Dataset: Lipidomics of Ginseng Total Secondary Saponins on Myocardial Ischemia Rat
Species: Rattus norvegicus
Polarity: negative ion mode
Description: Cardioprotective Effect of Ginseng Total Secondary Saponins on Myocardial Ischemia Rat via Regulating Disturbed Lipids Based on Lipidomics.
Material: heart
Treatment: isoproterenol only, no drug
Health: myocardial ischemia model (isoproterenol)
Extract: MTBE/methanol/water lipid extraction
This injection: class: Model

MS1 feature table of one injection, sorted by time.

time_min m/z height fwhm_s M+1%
10.71 555.311 1.1e4 7 -
10.71 897.491 9.3e3 9 52
10.71 790.428 7.6e3 4 56
10.71 971.508 6.8e3 10 50
10.71 610.418 6.8e3 7 -
10.71 541.307 6.1e3 3 -
10.71 762.514 5.5e3 8 37
10.71 500.279 4.7e3 5 -
10.71 950.674 4.5e3 9 -
10.71 677.497 4.4e3 4 -
10.71 923.445 3.0e3 4 -
10.71 600.390 2.3e3 7 -
10.71 413.279 2.3e3 7 -
10.71 828.534 1.2e3 8 -
10.73 947.509 9.6e3 13 -
10.73 904.575 9.5e3 7 46
10.73 791.491 8.6e3 10 41
10.73 924.452 3.3e3 13 -
10.73 461.759 3.1e3 13 -
10.73 1003.689 2.7e3 7 -
10.73 736.480 2.5e3 16 -
10.73 923.388 2.1e3 12 -
10.73 923.678 1.6e3 10 -
10.73 924.593 1.5e3 16 -
10.73 923.292 1.3e3 17 -
10.75 875.599 3.1e3 9 -
10.75 712.434 2.9e3 7 -
10.75 426.788 2.8e3 7 -
10.75 927.518 2.4e3 14 -
10.75 849.565 1.9e3 11 -
10.75 923.324 1.2e3 4 -
10.77 923.218 1.3e3 7 244
10.79 945.431 1.3e3 11 -
10.79 923.252 1.1e3 5 262
10.79 924.388 1.1e3 10 -
10.79 923.238 1.0e3 7 148
10.81 1081.466 7.3e3 11 46
10.81 948.511 5.3e3 14 -
10.81 961.463 3.1e3 12 -
10.81 924.544 1.3e3 11 -
10.82 931.492 2.4e3 11 -
10.82 1003.448 2.4e3 10 -
10.82 472.744 2.3e3 9 -
10.82 923.823 1.2e3 11 66
10.82 923.753 1.2e3 11 -
10.82 923.198 1.1e3 9 239
10.82 923.270 9.7e2 10 217
10.82 924.219 9.3e2 5 218
10.84 588.331 2.1e3 33 -
10.84 923.175 1.1e3 9 124
10.86 650.441 3.2e3 7 -
10.86 923.149 7.9e2 13 -
10.88 536.373 3.8e3 5 -
10.90 480.310 2.1e3 38 -
10.90 924.291 9.7e2 8 -
10.92 562.389 7.4e3 5 -
10.92 919.498 1.4e3 16 -
10.95 973.524 2.5e3 17 -
10.95 413.279 1.1e3 4 -
10.95 836.566 9.4e2 12 -
10.97 623.237 3.0e3 19 -
10.97 923.450 2.5e3 5 -
10.97 826.540 1.6e3 5 -
10.99 949.523 8.8e3 12 50
11.01 772.455 9.5e3 9 52
11.01 726.450 7.1e3 9 41
11.01 921.491 3.8e3 10 59
11.02 762.427 6.8e3 5 51
11.02 835.455 2.7e3 4 -
11.04 899.507 3.2e3 5 -
11.06 611.380 6.6e3 5 -
11.10 734.395 3.4e3 10 -
11.12 883.452 3.5e3 9 -
11.13 485.329 2.4e3 5 -
11.15 844.512 2.1e3 4 -
11.17 897.490 6.4e3 7 51
11.19 917.491 2.2e3 5 -
11.21 744.423 1.0e4 7 52
11.21 839.487 9.5e3 4 61
11.21 949.671 7.9e3 7 -
11.21 677.497 6.5e3 8 -
11.21 610.418 6.0e3 3 -
11.21 904.574 4.7e3 5 -
11.21 477.326 4.7e3 5 -
11.21 811.453 4.2e3 4 -
11.21 895.471 3.7e3 4 -
11.21 548.378 3.5e3 4 -
11.21 951.537 2.5e3 14 76
11.21 1003.690 2.4e3 7 -
11.21 736.480 1.9e3 15 -
11.23 815.487 7.8e3 4 45
11.23 571.343 5.3e3 5 -
11.23 923.444 4.3e3 9 -
11.23 875.596 3.2e3 3 -
11.23 989.673 2.6e3 8 -
11.23 792.494 2.3e3 11 -
11.23 413.279 2.3e3 13 -
11.23 923.318 1.5e3 12 -
11.24 1013.476 1.4e4 7 56
11.24 762.514 5.7e3 5 -
11.24 1081.465 4.3e3 4 -
11.24 627.409 3.7e3 15 -
11.24 426.788 3.3e3 7 -
11.24 923.374 1.3e3 4 85
11.24 925.456 1.3e3 9 -
11.24 923.761 9.9e2 5 -
11.24 923.353 9.1e2 7 183
11.26 852.457 1.2e4 3 49
11.26 901.497 7.9e3 3 -
11.28 579.391 6.3e3 5 -
11.28 744.446 4.8e3 7 -
11.28 461.759 4.1e3 5 -
11.28 859.451 3.7e3 7 -
11.28 923.706 1.7e3 5 -
11.28 924.544 1.3e3 8 -
11.28 924.618 1.3e3 8 -
11.28 923.268 1.1e3 7 189
11.28 923.215 1.0e3 4 213
11.30 432.745 5.9e3 3 -
11.30 901.523 1.1e3 8 -
11.32 431.733 5.1e3 9 31
11.32 442.733 4.7e3 23 -
11.32 943.425 3.4e3 24 -
11.32 889.495 2.5e3 5 -
11.32 864.997 1.8e3 13 86
11.32 866.575 8.5e2 6 -
11.33 902.443 4.4e3 19 -
11.33 919.496 3.0e3 18 -
11.33 863.846 2.8e3 13 145
11.33 864.778 2.4e3 15 74
11.33 862.942 2.1e3 15 231
11.33 862.757 2.0e3 7 121
11.33 862.296 1.6e3 18 94
11.33 862.728 1.6e3 13 146
11.33 865.206 1.5e3 16 178
11.33 862.890 1.5e3 25 -
11.33 865.022 1.5e3 17 136
11.33 857.200 1.4e3 8 -
11.33 862.524 1.3e3 9 119
11.33 862.768 1.3e3 14 184
11.33 862.570 9.6e2 6 182
11.35 864.512 8.7e3 12 22
11.35 863.827 3.7e3 12 111
11.35 863.917 2.9e3 12 108
11.35 949.466 2.8e3 11 -
11.35 432.752 2.8e3 10 -
11.35 864.115 2.7e3 9 149
11.35 864.196 2.5e3 10 107
11.35 864.170 2.4e3 10 141
11.35 862.981 2.2e3 13 234
11.35 864.088 2.1e3 11 -
11.35 432.255 2.1e3 12 -
11.35 864.843 2.0e3 9 82
11.35 864.887 1.8e3 19 102
11.35 865.160 1.5e3 9 -
11.35 862.691 1.3e3 15 134
11.35 865.104 1.1e3 10 146
11.35 862.809 1.0e3 6 -
11.37 800.486 8.5e3 5 -
11.37 933.490 5.3e3 4 -
11.37 863.763 4.5e3 11 69
11.37 863.737 4.2e3 14 77
11.37 863.710 4.1e3 14 84
11.37 863.790 3.4e3 12 86
11.37 863.890 2.9e3 13 87
11.37 863.944 2.7e3 19 116
11.37 863.038 2.3e3 21 -
11.37 864.070 2.2e3 16 194
11.37 862.833 1.6e3 17 196
11.37 865.150 1.4e3 12 -
11.37 862.412 1.2e3 17 125
11.37 862.244 9.6e2 4 182
11.39 864.526 8.7e3 16 22
11.39 863.692 5.3e3 15 46
11.39 863.718 4.8e3 12 73
11.39 949.522 4.6e3 11 -
11.39 863.746 4.6e3 11 68
11.39 863.773 4.1e3 14 74
11.39 864.643 3.7e3 12 -
11.39 863.836 3.5e3 13 79
11.39 863.818 3.3e3 13 92
11.39 863.863 3.0e3 12 95
11.39 863.881 3.0e3 10 79
11.39 863.106 2.9e3 10 -
11.39 864.106 2.8e3 11 147
11.39 863.908 2.8e3 11 113
11.39 864.044 2.8e3 15 175
11.39 864.715 2.5e3 13 72
11.39 864.733 2.4e3 13 -
11.39 864.160 2.4e3 11 150
11.39 864.054 2.3e3 7 191
11.39 864.879 2.2e3 15 81
11.39 864.124 2.1e3 14 154
11.39 864.796 2.1e3 9 65
11.39 866.468 1.9e3 7 -
11.39 862.821 1.9e3 9 144
11.39 864.833 1.9e3 13 83
11.39 862.968 1.8e3 11 -
11.39 864.805 1.7e3 15 104
11.39 865.013 1.7e3 22 120
11.39 698.417 1.5e3 9 -
11.39 862.864 1.4e3 18 217
11.39 862.504 1.4e3 15 122
11.39 862.452 1.3e3 11 120
11.39 862.675 1.3e3 10 195
11.39 861.807 1.1e3 9 -
11.39 885.560 1.1e3 12 -
11.39 861.325 9.6e2 6 -
11.40 864.454 8.9e3 16 -
11.40 927.538 8.2e3 15 -
11.40 831.458 6.1e3 16 -
11.40 948.462 5.8e3 21 -
11.40 863.728 4.8e3 12 53
11.40 864.597 4.4e3 17 23
11.40 863.755 4.2e3 12 66
11.40 863.854 4.0e3 13 53
11.40 695.467 3.9e3 9 -
11.40 863.872 3.8e3 11 91
11.40 863.782 3.8e3 15 80
11.40 863.809 3.7e3 15 83
11.40 863.196 3.5e3 16 144
11.40 863.800 3.5e3 13 88
11.40 863.128 3.4e3 12 85
11.40 864.016 3.4e3 7 113
11.40 863.899 3.3e3 14 100
11.40 907.491 3.0e3 10 -
11.40 864.079 2.9e3 9 202
11.40 864.097 2.9e3 12 222
11.40 864.060 2.6e3 12 167
11.40 864.187 2.5e3 10 96
11.40 863.071 2.5e3 16 -
11.40 864.787 2.4e3 17 55
11.40 864.151 2.4e3 9 148
11.40 864.035 2.3e3 10 209
11.40 864.814 2.3e3 12 68
11.40 862.956 2.2e3 15 236
11.40 862.915 1.9e3 9 217
11.40 864.823 1.9e3 14 82
11.40 862.895 1.7e3 7 251
11.40 864.850 1.7e3 15 121
11.40 862.106 1.6e3 5 84
11.40 862.811 1.4e3 11 190
11.40 862.657 1.3e3 14 166
11.40 862.373 1.2e3 18 113
11.40 862.063 1.0e3 7 150
11.42 1021.443 9.7e3 33 56
11.42 885.417 4.2e3 19 56
11.42 937.521 4.0e3 8 -
11.42 1037.416 2.2e3 18 -
11.42 864.751 2.2e3 14 86
11.42 862.781 1.7e3 12 148
11.42 865.066 1.7e3 22 100
11.42 861.193 1.2e3 6 150
11.44 969.429 3.8e3 24 -
11.44 861.929 1.3e3 10 95
11.44 865.646 1.0e3 9 -
11.46 832.462 2.3e3 11 -
11.46 947.437 1.6e3 9 -
11.48 805.410 5.3e3 18 51
11.48 909.489 3.1e3 5 -
11.48 856.586 2.1e3 7 -
11.48 866.071 1.4e3 12 -
11.48 862.704 1.3e3 22 -
11.48 947.488 1.3e3 10 -
11.49 863.185 2.2e3 19 -
11.51 885.490 8.5e3 7 -
11.51 970.447 3.9e3 12 -
11.51 865.417 1.4e3 10 -
11.51 862.560 1.3e3 16 -
11.53 899.506 5.4e3 10 -
11.53 928.541 3.6e3 10 -
11.53 1089.431 3.3e3 14 52
11.53 939.439 2.6e3 8 -
11.55 424.734 2.5e3 8 -
11.55 875.463 2.3e3 10 39
11.55 885.518 1.7e3 24 -
11.57 871.451 8.0e3 11 -
11.57 593.406 7.9e3 4 -
11.57 845.507 6.8e3 4 -
11.57 743.487 6.0e3 5 -
11.57 767.487 6.0e3 7 72
11.57 829.521 3.4e3 4 -
11.57 923.550 1.3e3 9 -
11.57 859.448 9.4e2 9 -
11.59 568.362 1.4e3 11 -
11.60 814.502 1.3e4 5 51
11.60 796.515 2.9e3 5 -
11.62 905.519 5.7e3 9 52
11.62 947.505 4.7e3 8 54
11.62 872.455 3.7e3 12 -
11.62 861.491 3.6e3 9 -
11.62 900.509 2.9e3 11 -
11.62 861.508 1.8e3 16 -
11.64 855.501 4.7e3 7 51
11.64 661.276 1.8e3 12 -
11.66 918.494 7.0e3 8 -
11.66 837.490 4.4e3 4 -
11.68 742.500 9.0e3 5 -
11.68 831.489 3.0e3 3 -
11.70 914.710 1.0e4 6 -
11.70 574.451 6.3e3 4 -
11.70 627.408 5.9e3 5 -
11.70 413.279 3.9e3 4 -
11.70 426.788 3.8e3 5 -
11.70 769.462 2.5e3 4 -
11.71 529.371 1.3e4 7 30
11.71 949.671 8.5e3 9 55
11.71 788.526 4.4e3 6 -
11.73 830.498 1.1e4 5 -
11.73 719.534 9.3e3 4 -
11.73 911.483 6.8e3 7 -
11.73 1023.460 6.1e3 6 -
11.73 428.759 5.7e3 4 -
11.73 479.356 5.6e3 9 -
11.73 827.533 2.8e3 6 -
11.73 865.690 2.1e3 7 -
11.75 955.471 1.5e4 7 44
11.75 806.498 1.3e4 5 -
11.75 831.502 1.2e4 6 37
11.75 901.440 1.0e4 6 -
11.75 798.529 9.0e3 5 -
11.75 607.421 9.0e3 4 -
11.75 946.491 7.9e3 7 -
11.75 915.516 7.7e3 7 45
11.75 714.508 7.0e3 6 -
11.75 442.732 6.3e3 6 -
11.75 864.526 5.2e3 6 -
11.75 461.752 4.1e3 5 -
11.75 431.735 3.9e3 5 -
11.75 863.136 3.0e3 10 153
11.75 842.554 2.2e3 8 -
11.75 951.535 1.5e3 6 -
11.75 863.153 1.4e3 7 -
11.76 500.278 1.4e4 5 -
11.76 837.469 1.2e4 5 42
11.76 524.278 1.1e4 5 -
11.76 782.520 8.7e3 4 -
11.76 913.499 8.6e3 7 42
11.76 861.467 8.3e3 7 85
11.76 553.337 6.6e3 6 -
11.76 767.486 6.6e3 6 -
11.76 529.388 5.4e3 4 -
11.76 820.500 4.9e3 4 -
11.76 793.481 4.6e3 6 -
11.76 831.457 4.5e3 10 -
11.76 864.421 4.4e3 6 -
11.76 575.393 4.3e3 5 -
11.76 863.216 3.3e3 7 -
11.76 574.397 3.2e3 5 -
11.76 864.948 2.2e3 7 -
11.76 863.852 2.2e3 5 -
11.78 530.353 8.8e3 7 -
11.78 735.522 8.2e3 4 -
11.78 440.758 7.3e3 4 -
11.78 549.358 7.0e3 6 -
11.78 529.351 6.4e3 5 -
11.78 867.485 5.7e3 7 -
11.78 740.524 5.0e3 7 -
11.78 832.492 4.1e3 7 -
11.78 501.339 3.8e3 5 -
11.78 501.356 3.7e3 7 -
11.78 505.352 3.2e3 9 -
11.78 863.108 2.2e3 3 -
11.78 863.923 1.9e3 6 -
11.80 913.727 1.0e4 6 62
11.80 519.372 7.6e3 3 -
11.80 949.505 6.7e3 6 -
11.80 545.346 6.2e3 8 -
11.81 871.551 6.6e3 4 76
11.83 966.548 9.0e3 5 59
11.83 916.532 5.4e3 8 -
11.83 973.465 4.7e3 4 -
11.83 924.577 4.1e3 4 -
11.83 426.788 3.3e3 10 -
11.83 769.247 9.4e2 4 -
11.85 905.477 1.2e4 4 44
11.85 867.520 1.0e4 7 -
11.85 438.750 7.8e3 4 -
11.85 918.493 5.5e3 5 -
11.85 805.409 3.4e3 9 -
11.85 661.438 3.2e3 4 -
11.85 823.494 3.0e3 4 -
11.85 854.479 3.0e3 4 -
11.85 740.457 1.2e3 8 -
11.85 869.572 1.1e3 5 -
11.87 828.479 3.3e3 9 -
11.87 748.512 3.1e3 6 -
11.87 896.467 2.7e3 7 -
11.87 627.409 2.6e3 10 -
11.88 736.492 1.4e4 5 42
11.90 1010.535 8.6e3 5 -
11.90 864.533 5.5e3 6 -
11.90 891.550 5.4e3 5 -
11.90 437.285 4.6e3 4 48
11.90 856.572 1.9e3 5 -
11.92 832.512 5.2e3 5 -
11.92 872.552 4.5e3 5 -
11.92 853.529 1.9e3 18 -
11.94 733.550 1.4e4 6 47
11.94 842.516 7.9e3 4 -
